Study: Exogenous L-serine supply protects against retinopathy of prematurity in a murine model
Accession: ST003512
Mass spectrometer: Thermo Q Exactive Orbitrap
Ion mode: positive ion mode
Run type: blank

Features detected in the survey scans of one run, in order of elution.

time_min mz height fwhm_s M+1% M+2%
3.02 170.1536 2.0e4 11 - -
3.02 269.9315 1.9e4 7 - -
3.05 154.0971 5.3e4 5 - -
3.05 72.0450 4.7e4 9 - -
3.05 119.0856 4.5e4 34 - -
3.05 125.0152 3.4e4 8 - -
3.05 200.1639 2.9e4 9 - -
3.05 197.1530 2.3e4 14 - -
3.05 190.1257 2.1e4 11 - -
3.05 151.0750 1.4e4 29 - -
3.07 111.0806 4.5e4 29 - -
3.07 109.0650 3.8e4 30 - -
3.07 141.0907 2.6e4 27 - -
3.07 270.9446 2.5e4 7 - -
3.07 207.0566 2.4e4 9 - -
3.07 255.1220 2.1e4 8 - -
3.07 207.1373 2.0e4 18 - -
3.07 147.1165 1.6e4 14 - -
3.07 145.1009 1.2e4 8 - -
3.09 211.0959 5.1e4 9 - -
3.09 181.0643 4.3e4 7 - -
3.09 105.0338 4.3e4 16 - -
3.09 356.0460 4.3e4 9 - -
3.09 153.0907 3.7e4 28 - -
3.09 343.0385 3.2e4 5 - -
3.09 279.0769 3.1e4 8 - -
3.09 173.0804 2.7e4 11 - -
3.09 420.0077 2.3e4 9 - -
3.09 225.0424 2.1e4 5 - -
3.09 358.0440 2.0e4 5 - -
3.09 144.1381 2.0e4 5 - -
3.09 155.0699 1.9e4 59 - -
3.09 183.1375 1.7e4 12 - -
3.09 553.1180 1.6e4 5 - -
3.09 462.0364 1.5e4 11 - -
3.11 179.0634 2.4e4 8 - -
3.11 265.1428 2.1e4 9 - -
3.11 216.1953 1.8e4 7 - -
3.11 181.0854 1.1e4 29 - -
3.13 224.1850 4.0e4 8 - -
